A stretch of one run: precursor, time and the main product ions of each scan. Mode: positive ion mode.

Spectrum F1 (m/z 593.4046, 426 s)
#m/z (Th)	Rel. Int.
593.400	406
591.438	124
590.436	177
429.371	58
413.367	68
412.368	335
411.362	999

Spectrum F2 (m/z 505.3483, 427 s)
#m/z (Th)	Rel. Int.
505.350	999
503.396	188
503.298	92
503.257	42
502.382	631
502.338	73
477.116	67
464.260	40
337.103	50
313.801	57
207.131	63
188.097	75
164.904	43
81.071	42

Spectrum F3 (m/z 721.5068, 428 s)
#m/z (Th)	Rel. Int.
721.508	999
719.489	75
719.433	69
660.368	59
519.257	144
503.272	52
487.795	84
367.127	57
365.137	107
336.929	63
290.265	67
184.075	92
177.116	67
150.126	103

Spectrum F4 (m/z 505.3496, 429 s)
#m/z (Th)	Rel. Int.
505.347	999
503.390	120
503.331	34
503.279	42
502.685	32
502.384	153
317.144	25
227.122	25
221.154	26
213.090	34
155.063	28
149.055	31
101.057	49
85.065	27

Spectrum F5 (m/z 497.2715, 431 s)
#m/z (Th)	Rel. Int.
497.272	999
495.335	101
495.255	80
494.566	31
479.382	31
442.210	110
441.209	241
386.151	36
385.154	59
365.195	48
286.193	31
189.164	36
177.111	49
157.069	31

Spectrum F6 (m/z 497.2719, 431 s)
#m/z (Th)	Rel. Int.
497.275	999
495.327	108
495.256	112
442.230	45
441.303	44
441.214	216
423.286	37
385.155	115
365.193	70
329.093	36
322.891	39
226.953	70
158.962	35
90.978	86

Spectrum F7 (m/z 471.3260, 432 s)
#m/z (Th)	Rel. Int.
471.332	999
469.336	94
413.343	49
364.166	63
336.918	59
315.226	63
307.101	61
267.156	61
259.085	56
251.048	82
203.007	53
157.013	91
139.006	74
119.083	48

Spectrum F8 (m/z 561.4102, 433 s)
#m/z (Th)	Rel. Int.
559.382	999
559.311	55
558.378	53
365.130	53
354.911	63
351.122	59
306.377	65
288.967	59
221.121	82
213.104	63
204.159	51
175.134	90
166.124	61
141.160	61

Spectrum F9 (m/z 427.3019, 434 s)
#m/z (Th)	Rel. Int.
427.304	999
425.297	57
425.212	43
395.346	49
384.376	40
352.311	40
337.285	33
317.205	37
300.992	51
186.908	33
175.149	52
155.069	40
145.059	51
121.106	46

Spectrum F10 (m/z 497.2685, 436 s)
#m/z (Th)	Rel. Int.
497.274	999
495.305	218
495.259	137
480.389	49
459.328	46
441.209	183
343.265	46
239.060	44
226.953	95
155.111	49
148.102	44
95.092	78
93.071	54
90.064	46

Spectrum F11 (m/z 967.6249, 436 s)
#m/z (Th)	Rel. Int.
967.623	999
965.628	80
965.546	36
964.638	37
963.665	50
922.629	41
791.067	38
487.325	37
430.850	34
403.280	59
335.186	35
226.122	42
164.927	37
162.024	44

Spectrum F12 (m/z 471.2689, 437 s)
#m/z (Th)	Rel. Int.
405.295	53
404.288	187
403.282	999

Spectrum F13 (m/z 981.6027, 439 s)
#m/z (Th)	Rel. Int.
603.324	70
602.314	219
601.310	999
471.178	76
315.098	109

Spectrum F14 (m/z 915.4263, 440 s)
#m/z (Th)	Rel. Int.
789.992	139
677.974	133
603.313	65
602.317	321
601.312	999
565.964	62
321.930	85
319.934	59
315.091	62
259.030	100
250.910	51
247.942	60
229.925	58
179.067	57

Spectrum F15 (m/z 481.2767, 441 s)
#m/z (Th)	Rel. Int.
481.281	999
479.324	41
479.273	60
478.331	41
454.851	43
443.366	53
378.269	41
349.189	41
244.864	39
225.010	38
224.152	43
207.097	97
183.102	39
161.019	62

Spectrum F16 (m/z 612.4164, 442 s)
#m/z (Th)	Rel. Int.
612.413	999
609.919	55
609.412	45
609.368	68
608.888	42
601.419	44
596.983	42
503.314	33
337.112	39
331.219	33
317.126	36
244.178	51
175.132	43
95.085	35

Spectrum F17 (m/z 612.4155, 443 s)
#m/z (Th)	Rel. Int.
612.415	999
610.435	63
609.935	67
609.410	37
609.371	30
609.273	29
575.749	25
575.333	33
447.328	29
200.951	30
175.127	25
131.073	24
117.088	49
99.077	27

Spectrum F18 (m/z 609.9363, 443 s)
#m/z (Th)	Rel. Int.
608.376	999
598.394	349
575.053	325
477.951	260
448.354	235
445.272	366
283.195	268
215.141	641
201.130	300
187.130	300
186.125	495
175.134	244
157.099	333
81.032	268

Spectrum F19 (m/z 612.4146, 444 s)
#m/z (Th)	Rel. Int.
612.415	999
610.417	38
609.920	25
609.462	16
609.360	18
609.282	16
608.870	20
601.919	31
575.342	23
337.110	24
264.192	17
215.140	19
186.127	33
117.091	65

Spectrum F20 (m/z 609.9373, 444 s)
#m/z (Th)	Rel. Int.
608.370	999
608.304	697
607.361	323
575.852	343
575.152	427
481.261	333
389.260	489
366.427	500
287.856	354
244.163	874
215.141	905
175.128	583
127.034	343
117.091	780

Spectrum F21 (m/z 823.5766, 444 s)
#m/z (Th)	Rel. Int.
823.571	999
821.517	69
821.457	86
820.913	86
820.498	148
819.494	171
685.344	63
509.340	61
464.291	71
420.901	115
366.117	61
361.229	67
226.951	111
119.087	75

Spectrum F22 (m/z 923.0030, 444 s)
#m/z (Th)	Rel. Int.
790.989	162
789.994	999
677.980	706
675.982	144
657.973	145
565.964	423
453.952	178
451.955	142
433.941	171
321.929	250
319.932	241
250.911	161
247.932	671
245.939	233

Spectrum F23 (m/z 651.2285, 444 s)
#m/z (Th)	Rel. Int.
649.440	62
648.428	44
619.365	73
338.105	246
337.106	999
200.954	43

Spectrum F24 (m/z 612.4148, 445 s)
#m/z (Th)	Rel. Int.
612.415	999
610.447	18
609.410	16
609.367	31
601.926	24
575.834	17
331.230	24
279.179	16
244.171	17
233.178	16
215.142	17
186.124	17
175.139	20
117.091	36

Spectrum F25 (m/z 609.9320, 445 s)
#m/z (Th)	Rel. Int.
608.374	999
607.434	481
601.409	255
575.793	248
464.975	241
401.289	248
337.099	350
300.113	401
273.175	365
244.168	277
215.144	379
186.124	430
175.129	270
117.089	948

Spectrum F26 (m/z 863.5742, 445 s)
#m/z (Th)	Rel. Int.
863.579	999
860.541	121
846.542	110
817.557	114
775.520	155
635.784	96
453.887	103
424.701	124
385.037	93
275.085	103
203.108	121
177.111	107
168.933	100
140.072	121

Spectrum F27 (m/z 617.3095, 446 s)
#m/z (Th)	Rel. Int.
617.301	999
614.419	559
613.929	240
612.927	96
583.822	96
540.010	82
483.353	98
406.156	85
315.100	142
304.903	85
291.005	87
243.936	96
162.065	82
158.963	175

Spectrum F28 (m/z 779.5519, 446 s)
#m/z (Th)	Rel. Int.
779.547	999
777.587	151
777.501	116
777.463	86
776.490	118
776.442	93
775.476	96
756.725	96
707.405	93
465.323	103
316.919	83
304.904	93
249.144	91
129.087	88

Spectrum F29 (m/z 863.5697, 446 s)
#m/z (Th)	Rel. Int.
863.563	999
861.510	89
817.555	99
672.848	105
643.444	92
494.056	68
487.313	68
485.286	76
318.863	71
227.136	68
226.951	107
158.966	78
155.091	71
132.987	94

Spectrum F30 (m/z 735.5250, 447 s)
#m/z (Th)	Rel. Int.
735.522	999
733.460	137
732.521	54
732.445	61
729.466	83
588.945	56
443.252	61
352.882	63
338.110	54
337.105	135
286.134	56
280.899	56
275.020	61
221.053	56

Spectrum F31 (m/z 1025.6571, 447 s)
#m/z (Th)	Rel. Int.
1025.655	999
1022.711	39
979.665	122
979.607	62
944.803	36
921.609	42
655.355	37
635.389	36
441.851	53
432.293	36
325.279	59
266.850	42
184.124	39
87.048	41

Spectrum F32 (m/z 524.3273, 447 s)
#m/z (Th)	Rel. Int.
524.323	999
522.613	96
521.963	96
521.325	228
501.517	96
501.348	117
500.813	105
358.200	96
298.350	102
226.277	92
186.915	126
159.139	117
142.032	89
80.946	173

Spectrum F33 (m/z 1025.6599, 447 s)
#m/z (Th)	Rel. Int.
1025.658	999
1021.701	59
999.459	28
979.644	72
921.494	41
717.464	28
643.393	27
633.293	30
551.329	29
519.126	27
450.230	29
337.101	49
254.904	29
226.959	32

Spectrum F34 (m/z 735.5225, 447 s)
#m/z (Th)	Rel. Int.
735.526	999
733.533	72
666.440	70
649.464	68
533.375	56
360.191	56
337.104	66
309.141	58
273.119	56
267.167	66
259.149	66
226.950	74
200.952	85
83.087	64

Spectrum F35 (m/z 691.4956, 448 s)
#m/z (Th)	Rel. Int.
691.493	999
689.527	40
689.434	74
689.369	95
688.847	40
671.791	41
620.381	35
535.319	33
489.331	39
337.108	60
332.837	34
224.227	31
216.922	34
185.112	33

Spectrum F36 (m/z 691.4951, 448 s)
#m/z (Th)	Rel. Int.
691.497	999
672.896	43
619.863	36
609.381	37
476.250	43
430.910	39
423.329	36
420.882	56
394.931	37
371.090	49
337.108	79
302.925	36
216.919	35
169.027	35

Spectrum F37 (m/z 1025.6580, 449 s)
#m/z (Th)	Rel. Int.
1025.661	999
1021.725	75
1021.623	52
998.610	62
997.772	55
980.670	68
979.664	106
978.965	55
933.644	86
750.308	52
662.339	56
477.684	52
412.867	53
133.085	69

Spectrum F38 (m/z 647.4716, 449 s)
#m/z (Th)	Rel. Int.
647.467	999
645.536	39
645.458	50
639.443	36
627.507	40
613.033	44
559.645	29
365.124	34
348.243	34
338.111	121
337.105	701
249.100	30
226.951	70
165.087	42

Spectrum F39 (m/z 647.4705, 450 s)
#m/z (Th)	Rel. Int.
647.467	800
644.258	52
612.415	139
606.219	44
597.344	46
338.105	56
337.104	999
287.141	41
267.168	55
123.036	40

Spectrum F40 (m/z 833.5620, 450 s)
#m/z (Th)	Rel. Int.
833.565	999
831.477	45
831.054	45
791.872	48
624.851	45
584.274	48
573.361	44
519.329	47
454.194	47
354.280	42
312.862	47
226.959	60
143.084	41
87.042	41

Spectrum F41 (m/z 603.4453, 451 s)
#m/z (Th)	Rel. Int.
603.443	999
601.399	45
601.334	66
601.292	64
600.465	50
600.424	48
597.389	109
528.229	37
505.279	61
503.312	36
472.179	39
325.200	36
117.083	53
81.029	66

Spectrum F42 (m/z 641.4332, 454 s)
#m/z (Th)	Rel. Int.
641.437	999
639.452	63
638.978	36
608.409	36
597.812	38
589.721	38
441.144	37
325.198	54
287.182	42
284.262	35
283.258	43
268.965	35
186.101	37
139.078	38

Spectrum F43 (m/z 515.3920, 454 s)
#m/z (Th)	Rel. Int.
515.392	999
513.340	67
513.268	33
509.331	26
477.345	32
428.257	26
393.206	26
347.174	26
304.850	24
256.218	30
245.132	29
178.100	28
121.099	29
81.031	25

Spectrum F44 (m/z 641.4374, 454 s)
#m/z (Th)	Rel. Int.
641.434	999
639.443	40
633.921	28
631.928	18
630.952	20
575.352	20
563.704	18
338.121	21
337.094	26
325.204	51
273.188	18
244.164	22
117.090	36
115.077	25

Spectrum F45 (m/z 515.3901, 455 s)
#m/z (Th)	Rel. Int.
515.386	999
513.403	70
513.354	136
513.323	148
512.499	98
476.354	68
446.962	61
439.730	68
407.862	59
319.222	75
262.769	115
243.943	115
237.039	66
85.066	87

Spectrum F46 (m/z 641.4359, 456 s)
#m/z (Th)	Rel. Int.
641.436	999
639.466	43
639.382	13
638.955	15
575.321	17
430.240	14
337.102	43
325.202	15
233.177	22
226.952	14
186.125	26
175.132	20
164.929	14
117.088	24

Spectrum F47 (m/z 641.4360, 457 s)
#m/z (Th)	Rel. Int.
641.436	999
639.461	45
638.957	16
631.451	15
630.456	12
575.831	14
338.108	14
337.099	31
325.197	42
273.187	16
244.164	33
226.948	12
175.130	22
117.091	23

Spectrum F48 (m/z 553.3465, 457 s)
#m/z (Th)	Rel. Int.
553.345	999
551.637	91
551.314	118
550.885	109
550.637	172
537.404	45
531.342	87
472.357	43
244.876	54
229.144	48
203.125	85
200.111	52
184.890	43
87.046	82

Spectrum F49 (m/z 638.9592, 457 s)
#m/z (Th)	Rel. Int.
637.433	256
635.394	214
631.344	173
621.432	209
545.365	225
375.010	173
337.104	722
325.194	371
311.212	220
227.169	173
215.143	999
175.133	209
135.044	173
117.090	173

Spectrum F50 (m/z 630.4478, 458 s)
#m/z (Th)	Rel. Int.
627.378	311
621.418	434
597.847	492
505.339	326
389.248	413
332.210	369
233.174	536
215.148	811
187.127	434
186.123	565
175.134	999
157.099	463
117.091	709
101.099	434

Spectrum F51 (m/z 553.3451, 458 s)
#m/z (Th)	Rel. Int.
553.343	999
551.646	56
551.319	239
550.630	107
530.856	33
530.342	56
495.254	33
378.335	35
371.119	41
287.695	38
254.145	38
215.262	42
200.114	46
87.045	59

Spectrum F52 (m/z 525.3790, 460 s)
#m/z (Th)	Rel. Int.
525.382	999
523.359	750
523.301	110
522.619	122
488.270	119
458.893	85
364.128	96
357.254	76
212.067	65
210.072	91
164.929	93
145.084	65
140.070	79
105.045	71

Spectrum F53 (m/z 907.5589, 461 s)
#m/z (Th)	Rel. Int.
907.546	999
905.482	45
904.510	69
749.902	62
630.586	56
533.135	45
445.313	61
418.038	48
394.885	42
366.130	43
362.921	53
338.109	62
235.108	42
226.955	78

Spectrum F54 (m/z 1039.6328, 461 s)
#m/z (Th)	Rel. Int.
1039.634	999
873.421	58
863.063	58
765.812	58
591.715	80
533.369	117
530.295	60
508.823	63
472.935	65
406.939	71
393.224	56
331.832	56
163.032	56
158.962	117

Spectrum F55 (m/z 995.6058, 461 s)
#m/z (Th)	Rel. Int.
995.601	999
993.675	56
937.025	50
927.687	46
916.019	52
784.457	49
610.305	47
541.847	62
535.373	46
533.322	59
456.851	50
415.149	53
337.094	62
226.957	76

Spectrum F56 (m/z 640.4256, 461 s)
#m/z (Th)	Rel. Int.
640.427	999
638.466	256
637.884	200
637.392	177
634.027	172
535.324	186
337.105	441
327.201	223
325.198	367
298.234	172
279.062	163
243.166	260
177.113	242
87.046	288

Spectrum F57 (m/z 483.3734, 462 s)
#m/z (Th)	Rel. Int.
483.380	999
481.424	67
481.363	243
481.293	80
455.258	157
447.380	67
397.302	67
364.187	64
227.101	83
175.148	67
164.925	67
141.068	77
138.965	70
83.084	77

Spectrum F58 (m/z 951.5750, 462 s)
#m/z (Th)	Rel. Int.
951.575	999
947.661	44
929.327	34
744.472	39
671.050	37
595.868	32
558.357	41
552.324	32
539.308	32
504.213	39
383.296	32
226.953	53
200.953	34
141.073	32

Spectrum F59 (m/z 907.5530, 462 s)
#m/z (Th)	Rel. Int.
907.552	999
905.594	45
904.657	30
702.849	30
693.454	29
531.398	28
527.872	32
524.380	32
406.081	32
402.301	27
242.929	41
226.954	35
224.991	30
125.997	47

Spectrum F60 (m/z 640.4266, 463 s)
#m/z (Th)	Rel. Int.
640.428	999
638.431	70
637.353	68
619.405	76
617.422	61
471.361	61
434.947	68
417.316	65
337.102	167
325.210	106
281.134	61
244.168	65
241.116	61
171.207	91

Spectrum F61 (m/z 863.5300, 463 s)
#m/z (Th)	Rel. Int.
863.526	999
861.624	53
848.154	30
588.507	36
552.320	35
551.318	78
463.265	35
401.257	33
321.156	27
320.867	28
285.006	27
229.105	28
228.902	29
226.950	110

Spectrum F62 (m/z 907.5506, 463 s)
#m/z (Th)	Rel. Int.
907.550	999
905.627	59
877.289	36
837.587	35
630.903	33
569.310	32
566.901	38
491.336	31
489.326	38
254.895	51
226.952	56
162.948	41
158.019	34
142.959	34

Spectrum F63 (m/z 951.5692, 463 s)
#m/z (Th)	Rel. Int.
951.574	999
851.855	31
735.857	35
610.039	30
552.332	33
533.378	25
490.352	31
475.581	28
445.308	28
346.828	28
226.953	51
221.145	26
158.960	27
107.964	28

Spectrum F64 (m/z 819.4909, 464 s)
#m/z (Th)	Rel. Int.
819.502	999
817.571	53
817.421	43
815.557	89
671.876	39
531.329	35
481.180	34
459.288	46
450.760	41
403.033	34
401.286	39
335.189	37
313.221	60
141.143	44

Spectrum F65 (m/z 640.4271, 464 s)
#m/z (Th)	Rel. Int.
640.426	999
638.628	56
637.353	67
636.968	118
633.898	87
487.359	63
325.197	108
325.106	65
187.034	67
186.124	55
178.125	82
158.961	73
128.955	61
100.089	63

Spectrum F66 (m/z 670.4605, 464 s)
#m/z (Th)	Rel. Int.
670.461	999
668.507	139
668.472	65
667.524	139
667.477	61
667.453	55
663.885	74
641.385	76
365.135	120
331.234	63
311.297	78
175.137	76
157.101	59
147.116	50

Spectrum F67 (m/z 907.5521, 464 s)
#m/z (Th)	Rel. Int.
907.549	999
873.392	26
593.335	35
590.821	29
556.406	28
503.242	31
498.905	36
445.321	50
437.191	44
366.814	28
258.103	26
226.949	52
186.888	26
90.972	26

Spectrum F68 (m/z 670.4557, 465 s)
#m/z (Th)	Rel. Int.
670.456	999
668.477	52
667.957	33
667.531	43
667.402	36
659.497	38
641.376	32
505.370	32
340.240	43
244.164	82
226.954	52
190.981	31
158.963	30
101.070	35

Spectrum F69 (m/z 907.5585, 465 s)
#m/z (Th)	Rel. Int.
907.553	999
904.623	28
904.549	37
904.436	31
889.246	31
838.743	30
770.846	34
683.912	32
593.325	35
357.261	41
352.140	45
228.951	26
226.944	48
184.890	31

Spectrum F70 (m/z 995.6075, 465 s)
#m/z (Th)	Rel. Int.
995.603	999
941.609	35
936.190	38
925.687	37
726.896	41
687.916	50
595.353	35
592.307	40
572.901	42
527.342	46
387.848	44
226.949	50
200.955	35
156.993	37

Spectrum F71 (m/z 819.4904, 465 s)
#m/z (Th)	Rel. Int.
819.496	999
817.552	93
816.554	51
778.137	38
720.399	38
654.775	40
638.882	38
549.308	36
481.255	56
387.093	37
357.260	38
238.749	51
182.977	37
124.933	37

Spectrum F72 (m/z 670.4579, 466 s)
#m/z (Th)	Rel. Int.
670.457	999
668.472	55
667.975	61
667.528	19
667.461	20
549.225	26
365.128	28
282.765	19
273.188	28
244.163	34
226.943	34
215.144	42
117.089	29
81.030	19

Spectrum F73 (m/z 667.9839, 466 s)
#m/z (Th)	Rel. Int.
667.981	770
666.433	267
665.445	359
664.409	480
365.139	336
337.100	259
331.217	359
271.980	252
244.159	359
226.952	488
186.125	244
184.890	305
175.141	267
117.092	999

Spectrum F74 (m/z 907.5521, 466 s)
#m/z (Th)	Rel. Int.
907.548	999
905.133	34
903.514	34
838.614	30
775.501	31
697.605	32
489.346	39
430.907	31
427.864	31
415.284	29
401.290	29
347.235	31
226.946	76
107.083	29

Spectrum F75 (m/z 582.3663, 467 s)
#m/z (Th)	Rel. Int.
582.367	999
580.392	107
579.909	78
579.363	65
579.085	54
514.918	70
456.003	54
264.930	67
226.949	94
200.120	54
175.015	61
159.098	55
87.044	233
81.033	91

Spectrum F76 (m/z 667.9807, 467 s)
#m/z (Th)	Rel. Int.
666.441	446
665.447	723
656.454	382
556.866	382
244.165	680
233.175	542
226.948	510
186.126	404
177.111	500
175.132	808
164.927	382
158.107	351
119.140	414
117.092	999

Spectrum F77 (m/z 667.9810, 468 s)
#m/z (Th)	Rel. Int.
667.981	999
666.458	241
665.445	668
660.472	259
659.467	373
505.379	277
365.133	283
357.267	295
337.113	277
273.187	355
264.922	223
233.158	337
226.952	421
117.091	385

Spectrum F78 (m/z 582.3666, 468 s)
#m/z (Th)	Rel. Int.
582.368	999
580.389	65
580.328	35
579.880	34
579.418	41
559.865	27
559.358	59
405.006	26
342.204	26
313.203	25
200.121	41
183.065	24
125.100	27
87.045	98

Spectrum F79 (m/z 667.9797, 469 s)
#m/z (Th)	Rel. Int.
667.985	999
665.459	554
665.429	747
619.398	402
545.351	359
447.297	359
366.137	352
337.108	417
302.208	288
273.185	503
244.163	374
215.142	345
175.132	316
117.089	582

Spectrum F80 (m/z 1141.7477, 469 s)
#m/z (Th)	Rel. Int.
1141.750	999
1096.734	45
1095.737	72
1075.050	42
1071.843	40
1011.889	43
635.597	37
632.724	43
529.182	47
507.281	60
488.269	47
423.704	49
337.106	46
226.951	95

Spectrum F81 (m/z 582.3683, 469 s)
#m/z (Th)	Rel. Int.
582.366	999
579.896	99
579.369	37
533.356	28
516.362	27
372.233	28
368.265	27
349.823	28
230.144	27
158.971	28
117.064	29
90.977	38
87.046	124
81.029	28

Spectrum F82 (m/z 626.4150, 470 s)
#m/z (Th)	Rel. Int.
626.413	999
623.449	56
622.942	93
619.890	56
603.885	58
560.291	86
547.151	63
408.967	91
226.950	77
215.141	77
200.950	65
197.116	68
127.005	68
81.027	82

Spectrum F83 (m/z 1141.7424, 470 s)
#m/z (Th)	Rel. Int.
1141.742	999
1138.610	80
1095.800	83
1073.875	70
1068.708	83
751.674	67
622.024	109
472.909	67
460.273	78
256.992	72
226.952	116
209.131	78
167.089	85
153.063	91

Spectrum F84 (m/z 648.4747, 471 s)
#m/z (Th)	Rel. Int.
448.214	52
349.266	40
338.111	106
337.104	999
337.064	70
335.180	55
233.177	127
226.952	76
184.889	40
175.127	64
158.964	42
128.953	72
117.090	57
108.089	44

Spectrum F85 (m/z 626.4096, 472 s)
#m/z (Th)	Rel. Int.
626.409	999
624.409	145
623.484	119
623.383	101
606.470	86
599.303	95
574.387	89
422.881	130
362.916	119
229.144	89
216.925	125
216.103	98
158.966	210
90.975	92

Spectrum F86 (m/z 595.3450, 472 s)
#m/z (Th)	Rel. Int.
595.349	999
593.336	95
592.411	73
501.305	81
456.757	81
407.211	70
392.874	79
350.238	70
346.798	73
319.221	73
310.316	149
184.883	95
117.050	84
81.077	100

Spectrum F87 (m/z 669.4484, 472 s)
#m/z (Th)	Rel. Int.
669.452	999
667.440	176
667.385	223
666.976	146
659.963	206
407.208	150
387.236	210
384.201	159
264.183	146
186.132	189
156.093	167
117.091	317
101.073	189
99.078	167

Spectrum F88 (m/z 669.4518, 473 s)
#m/z (Th)	Rel. Int.
669.448	999
667.943	115
667.509	151
667.463	151
666.465	94
666.436	108
659.964	75
389.246	73
365.141	67
362.929	103
302.207	80
226.954	67
158.969	62
128.951	62

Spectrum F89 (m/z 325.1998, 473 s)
#m/z (Th)	Rel. Int.
325.198	999
323.146	51
304.185	63
283.070	53
269.126	97
185.211	58
83.087	63

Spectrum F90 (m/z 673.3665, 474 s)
#m/z (Th)	Rel. Int.
673.368	351
671.468	300
671.409	45
670.955	639
670.454	999
669.954	231
669.443	108
407.201	57

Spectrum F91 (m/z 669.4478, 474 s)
#m/z (Th)	Rel. Int.
669.453	999
667.645	63
667.475	96
666.970	72
666.464	94
666.423	94
648.810	77
407.202	120
226.954	77
175.138	59
175.040	66
117.090	109
90.975	88
87.043	96

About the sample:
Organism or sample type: Homo sapiens
Mass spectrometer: maXis
Preparation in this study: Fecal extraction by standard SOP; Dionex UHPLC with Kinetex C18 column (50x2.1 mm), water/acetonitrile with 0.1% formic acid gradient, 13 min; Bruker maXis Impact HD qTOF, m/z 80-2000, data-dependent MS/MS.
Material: feces
Dataset: Danone fermentation study
